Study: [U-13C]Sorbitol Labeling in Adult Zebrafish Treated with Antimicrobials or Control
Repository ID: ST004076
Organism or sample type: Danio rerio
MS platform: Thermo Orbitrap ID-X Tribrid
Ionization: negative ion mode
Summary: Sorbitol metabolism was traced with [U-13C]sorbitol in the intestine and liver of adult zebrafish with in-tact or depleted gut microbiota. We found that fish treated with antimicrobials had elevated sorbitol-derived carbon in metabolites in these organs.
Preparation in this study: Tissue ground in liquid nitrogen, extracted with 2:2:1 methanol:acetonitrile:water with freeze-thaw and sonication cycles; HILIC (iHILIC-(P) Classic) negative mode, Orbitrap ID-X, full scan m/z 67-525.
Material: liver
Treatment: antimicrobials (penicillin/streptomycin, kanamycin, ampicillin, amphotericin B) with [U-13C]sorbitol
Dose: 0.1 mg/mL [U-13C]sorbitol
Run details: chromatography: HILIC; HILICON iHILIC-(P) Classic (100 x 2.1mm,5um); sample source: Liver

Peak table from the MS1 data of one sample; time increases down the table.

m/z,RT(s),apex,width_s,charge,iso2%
216.928,668,1.3e4,15,-,-
140.013,668,5.0e3,5,-,-
198.918,668,4.3e3,10,-,-
216.930,669,9.2e3,12,-,-
73.030,669,4.4e3,7,-,-
178.973,669,8.8e4,13,-,-
174.947,669,1.3e4,14,-,-
272.934,669,4.5e3,14,-,-
194.942,669,3.5e3,7,-,-
369.022,670,3.9e3,16,-,-
349.045,670,3.0e3,12,-,-
314.906,671,8.3e3,14,-,-
174.948,671,7.3e3,14,-,-
412.883,671,6.1e3,13,-,-
112.988,671,5.3e3,12,-,-
141.013,671,3.6e3,4,-,-
272.936,671,3.2e3,14,-,-
156.992,672,1.9e4,5,-,-
434.865,673,3.2e3,7,-,-
98.974,674,1.0e4,3,-,-
141.014,674,7.9e3,4,-,-
87.009,674,3.9e3,3,-,-
159.965,675,5.9e3,11,-,-
298.931,675,3.4e3,18,-,-
336.888,675,4.9e3,10,-,-
157.125,677,4.3e3,17,-,-
173.424,677,2.9e3,25,-,-
356.104,677,4.1e3,10,-,-
125.900,678,3.6e4,7,-,-
182.013,678,3.7e3,7,-,-
156.991,678,2.4e4,10,1,-
181.947,678,3.7e3,14,-,-
115.040,679,6.8e3,25,-,-
134.047,679,3.5e3,13,-,-
243.011,680,4.3e3,10,-,-
143.035,680,4.0e3,5,-,-
260.975,680,5.5e3,14,-,-
161.045,680,3.9e3,24,-,-
298.933,682,3.2e3,14,-,-
87.009,683,4.0e3,4,-,-
217.119,683,3.0e3,9,-,-
123.902,684,8.6e4,4,-,-
115.041,685,2.9e3,5,-,-
145.050,686,4.2e3,54,-,-
282.957,686,4.2e3,14,-,-
134.894,686,3.4e3,24,-,-
229.012,686,5.0e4,11,1,-
162.982,686,4.9e4,26,-,-
88.004,686,5.0e3,27,-,-
147.031,686,3.1e3,3,-,-
117.019,687,3.0e4,35,-,-
120.038,687,1.7e4,4,-,-
223.021,687,3.6e3,9,-,-
119.037,688,1.2e4,14,-,-
146.966,688,9.2e4,11,-,-
88.004,688,3.8e3,4,-,-
201.027,688,3.3e3,5,-,-
204.970,688,3.1e3,11,-,-
127.001,688,3.1e3,38,-,-
111.020,688,2.9e3,15,-,-
125.900,689,4.3e4,7,-,-
143.991,689,4.9e3,14,-,-
125.900,691,3.6e4,2,-,-
73.030,691,3.3e4,45,-,-
116.935,691,5.0e3,4,-,-
558.065,692,1.8e4,7,1,7
112.999,692,8.2e3,20,-,-
88.041,692,4.1e3,7,-,-
112.052,693,6.0e3,4,-,-
118.993,694,1.5e4,54,-,-
182.989,694,9.0e4,4,-,-
125.900,695,3.4e4,2,-,-
129.019,695,3.9e3,7,-,-
248.975,695,3.4e3,3,-,-
147.030,695,5.7e4,7,1,-
120.038,695,1.4e4,2,-,-
210.031,695,7.8e3,8,-,-
115.040,695,3.7e3,5,-,-
210.023,695,3.6e3,2,-,-
322.044,696,1.0e4,10,1,-
308.005,696,3.0e3,10,-,-
176.936,696,3.0e3,11,-,-
232.011,697,3.9e4,8,1,-
421.065,697,7.2e3,7,-,-
221.060,697,8.5e3,10,-,-
120.981,697,7.1e3,8,-,-
314.013,697,5.8e3,9,-,-
443.046,697,3.8e3,7,-,-
211.025,697,3.3e3,7,-,-
192.018,698,5.5e4,7,1,-
106.041,698,4.5e3,3,-,-
121.031,698,4.2e3,23,-,-
125.900,701,4.4e4,8,-,-
211.033,702,4.2e3,2,-,-
120.981,702,3.7e3,3,-,-
303.035,703,1.2e4,7,2,-
202.079,703,7.1e3,49,-,-
270.103,703,4.3e3,5,-,-
134.865,703,4.1e3,19,-,-
609.084,703,3.2e4,7,1,8
628.056,703,1.4e4,8,1,6
304.038,703,1.1e4,7,2,-
445.053,703,8.3e3,8,1,-
132.868,703,8.3e3,46,-,-
67.342,703,5.0e3,4,-,-
241.011,704,7.2e3,8,-,-
67.343,704,6.3e3,4,-,-
134.866,704,4.3e3,28,-,-
612.094,704,3.0e3,7,-,-
223.021,704,3.7e3,10,-,-
203.103,705,1.0e4,8,1,-
121.031,705,3.8e3,16,-,-
125.900,706,4.6e4,7,-,-
156.946,706,1.3e4,40,-,-
111.020,706,5.5e3,44,-,-
255.233,706,2.4e4,49,1,-
293.176,706,1.3e4,51,-,-
248.973,706,7.8e3,35,-,-
82.041,707,3.3e3,8,-,-
281.248,707,3.0e3,22,-,-
151.043,708,3.8e3,14,-,-
101.025,709,8.0e4,9,-,-
157.123,710,1.5e4,54,-,-
141.014,711,1.0e4,4,-,-
141.013,712,3.8e3,5,-,-
111.020,712,3.7e3,13,-,-
68.996,712,4.4e4,37,-,-
101.061,712,3.7e3,12,-,-
102.056,712,3.1e3,17,-,-
125.900,713,4.7e4,4,1,17
265.043,713,6.7e4,7,-,-
87.009,713,1.1e4,52,-,-
448.004,714,6.9e3,9,-,-
146.024,714,5.9e3,24,-,-
256.236,714,3.7e3,54,-,-
115.041,715,4.1e3,7,-,-
156.991,716,2.4e4,42,-,-
83.025,717,2.5e4,22,-,-
121.031,717,4.2e3,16,1,-
68.996,718,4.5e4,3,-,-
114.936,718,3.0e4,17,-,-
110.025,718,3.0e3,10,-,-
163.025,719,2.0e4,7,-,-
201.027,719,3.8e3,19,-,-
111.020,719,3.3e3,10,-,-
173.423,719,3.0e3,18,-,-
141.020,720,2.3e4,15,-,-
99.020,721,3.7e3,5,-,-
116.928,721,3.8e3,22,-,-
120.038,722,1.8e4,4,1,-
131.036,722,3.5e3,5,-,-
246.982,722,3.2e3,6,-,-
115.004,723,8.5e4,2,-,-
125.900,723,3.8e4,6,-,-
134.894,723,5.2e3,18,-,-
136.024,724,5.3e3,2,-,-
121.031,724,3.0e3,5,-,-
103.956,725,3.0e3,4,-,-
255.235,726,8.4e3,6,-,-
141.012,727,5.8e3,8,-,-
173.423,727,3.0e3,10,-,-
71.014,727,1.4e4,3,-,-
293.178,727,3.9e3,4,-,-
157.124,728,4.0e3,9,-,-
236.999,728,3.4e3,10,-,-
289.034,729,4.8e4,7,1,3
141.013,729,4.5e3,4,-,-
112.052,730,4.0e3,7,-,-
75.009,730,3.2e3,7,-,-
217.991,731,5.2e3,7,-,-
141.014,732,6.3e3,5,-,-
141.020,733,2.1e4,27,-,-
99.020,734,3.4e3,8,-,-
96.970,734,8.1e4,5,-,-
147.948,734,3.0e3,8,-,-
88.041,736,3.3e3,7,-,-
125.900,736,3.6e4,7,1,-
156.991,736,2.2e4,13,-,-
157.087,738,3.2e3,13,-,-
384.033,738,4.5e3,10,1,-
173.424,738,3.1e3,13,-,-
68.996,739,4.3e4,16,-,-
116.935,739,4.7e3,4,-,-
121.032,739,4.4e3,3,-,-
196.940,740,4.8e3,11,-,-
78.959,741,2.6e4,16,-,-
201.027,741,3.7e3,5,-,-
120.038,741,2.0e4,5,-,-
121.029,741,7.6e3,66,-,-
116.972,741,3.6e3,23,-,-
165.019,742,6.7e3,19,-,-
125.900,742,3.8e4,4,-,-
71.014,742,1.1e4,7,-,-
115.005,744,4.4e3,7,-,-
116.007,745,4.7e3,7,-,-
115.006,745,4.6e3,7,-,-
217.003,746,3.5e4,64,-,-
120.038,746,2.2e4,9,-,-
181.010,746,4.1e3,4,-,-
256.236,746,3.5e3,29,-,-
